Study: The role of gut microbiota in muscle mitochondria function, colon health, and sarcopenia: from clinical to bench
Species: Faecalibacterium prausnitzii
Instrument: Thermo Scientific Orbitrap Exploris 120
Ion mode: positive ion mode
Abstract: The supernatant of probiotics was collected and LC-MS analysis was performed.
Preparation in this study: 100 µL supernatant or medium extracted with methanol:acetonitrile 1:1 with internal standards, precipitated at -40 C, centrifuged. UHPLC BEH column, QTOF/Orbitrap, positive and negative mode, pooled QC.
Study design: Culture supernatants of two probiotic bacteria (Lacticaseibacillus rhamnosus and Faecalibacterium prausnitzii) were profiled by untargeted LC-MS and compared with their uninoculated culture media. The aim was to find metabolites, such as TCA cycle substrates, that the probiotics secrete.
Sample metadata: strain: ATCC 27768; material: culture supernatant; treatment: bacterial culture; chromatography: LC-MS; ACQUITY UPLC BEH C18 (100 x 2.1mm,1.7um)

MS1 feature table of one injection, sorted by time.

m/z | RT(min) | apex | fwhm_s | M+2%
347.2 | 3.01 | 1.1e6 | 5 | -
483.3 | 3.01 | 6.7e5 | 3 | -
527.3 | 3.01 | 6.5e5 | 6 | -
602.4 | 3.01 | 6.1e5 | 5 | -
539.3 | 3.01 | 6.1e5 | 8 | -
234.1 | 3.01 | 4.9e5 | 2 | -
800.4 | 3.01 | 4.5e5 | 6 | -
561.3 | 3.01 | 3.8e5 | 5 | -
429.2 | 3.01 | 2.5e5 | 5 | -
357.2 | 3.02 | 2.9e6 | 7 | -
850.4 | 3.02 | 2.3e6 | 3 | -
741.4 | 3.02 | 2.1e6 | 5 | -
1001.5 | 3.02 | 1.4e6 | 3 | -
378.2 | 3.02 | 1.4e6 | 2 | -
433.2 | 3.02 | 1.1e6 | 4 | -
627.4 | 3.02 | 1.1e6 | 6 | -
524.3 | 3.02 | 1.0e6 | 3 | -
475.3 | 3.02 | 9.9e5 | 3 | -
575.3 | 3.02 | 9.5e5 | 6 | -
557.3 | 3.02 | 9.3e5 | 5 | -
361.2 | 3.02 | 8.7e5 | 5 | -
551.3 | 3.02 | 8.6e5 | 5 | -
810.0 | 3.02 | 8.2e5 | 7 | -
409.2 | 3.02 | 8.2e5 | 3 | -
810.5 | 3.02 | 7.9e5 | 7 | -
546.3 | 3.02 | 7.9e5 | 3 | -
603.3 | 3.02 | 7.8e5 | 4 | -
905.5 | 3.02 | 7.7e5 | 3 | -
497.2 | 3.02 | 6.7e5 | 3 | -
328.1 | 3.02 | 6.6e5 | 4 | -
547.3 | 3.02 | 6.4e5 | 6 | -
474.2 | 3.02 | 5.7e5 | 5 | -
791.4 | 3.02 | 5.4e5 | 4 | -
413.2 | 3.02 | 5.3e5 | 5 | -
543.3 | 3.02 | 4.6e5 | 3 | -
173.1 | 3.02 | 4.3e5 | 5 | -
77.6 | 3.02 | 4.3e5 | 3 | -
536.3 | 3.02 | 3.6e5 | 7 | -
821.4 | 3.02 | 3.3e5 | 4 | -
878.5 | 3.02 | 3.2e5 | 5 | -
820.9 | 3.02 | 3.1e5 | 7 | -
401.3 | 3.03 | 1.2e6 | 4 | -
351.2 | 3.03 | 1.2e6 | 4 | -
188.2 | 3.03 | 3.9e5 | 11 | -
195.1 | 3.04 | 3.1e6 | 3 | -
265.1 | 3.04 | 3.0e6 | 2 | -
744.3 | 3.04 | 2.7e6 | 3 | -
348.1 | 3.04 | 2.6e6 | 3 | -
147.0 | 3.04 | 2.4e6 | 3 | -
123.0 | 3.04 | 2.1e6 | 3 | -
307.1 | 3.04 | 2.1e6 | 3 | -
228.2 | 3.04 | 1.9e6 | 3 | -
284.1 | 3.04 | 1.9e6 | 3 | -
404.2 | 3.04 | 1.8e6 | 3 | -
655.3 | 3.04 | 1.4e6 | 4 | -
635.3 | 3.04 | 1.3e6 | 5 | -
591.3 | 3.04 | 1.3e6 | 3 | -
331.2 | 3.04 | 1.1e6 | 3 | -
761.4 | 3.04 | 1.0e6 | 4 | -
369.2 | 3.04 | 9.0e5 | 3 | -
584.3 | 3.04 | 8.7e5 | 3 | -
488.2 | 3.04 | 8.5e5 | 5 | -
342.2 | 3.04 | 8.3e5 | 3 | -
344.1 | 3.04 | 7.7e5 | 3 | -
712.3 | 3.04 | 7.7e5 | 7 | -
607.4 | 3.04 | 6.6e5 | 4 | -
303.1 | 3.04 | 6.4e5 | 4 | -
777.4 | 3.04 | 6.3e5 | 5 | -
829.5 | 3.04 | 4.7e5 | 5 | -
327.2 | 3.04 | 4.0e5 | 11 | -
480.3 | 3.04 | 2.9e5 | 5 | -
892.4 | 3.04 | 2.9e5 | 5 | -
84.1 | 3.04 | 2.9e5 | 5 | -
801.4 | 3.04 | 2.5e5 | 9 | -
310.1 | 3.05 | 3.3e6 | 3 | -
798.8 | 3.05 | 9.2e5 | 3 | -
186.1 | 3.05 | 8.2e5 | 17 | -
774.3 | 3.05 | 6.1e5 | 3 | -
838.4 | 3.05 | 4.4e5 | 5 | -
208.0 | 3.06 | 3.0e6 | 5 | -
374.9 | 3.06 | 1.1e6 | 6 | -
482.3 | 3.06 | 1.0e6 | 4 | -
455.2 | 3.06 | 8.5e5 | 3 | -
156.1 | 3.06 | 7.8e5 | 5 | -
542.0 | 3.06 | 5.6e5 | 9 | -
818.3 | 3.06 | 4.9e5 | 3 | -
962.5 | 3.06 | 3.0e5 | 3 | -
87.1 | 3.06 | 2.9e5 | 3 | -
303.9 | 3.07 | 2.9e6 | 3 | -
499.9 | 3.07 | 1.9e6 | 2 | -
597.9 | 3.07 | 1.7e6 | 2 | -
396.2 | 3.07 | 1.7e6 | 3 | -
146.1 | 3.07 | 1.4e6 | 3 | -
493.2 | 3.08 | 1.5e6 | 5 | -
454.1 | 3.08 | 4.8e5 | 6 | -
550.3 | 3.08 | 4.7e5 | 4 | -
295.9 | 3.08 | 4.6e5 | 3 | -
242.0 | 3.08 | 3.2e5 | 5 | -
500.1 | 3.08 | 2.6e5 | 3 | -
551.9 | 3.08 | 2.6e5 | 3 | -
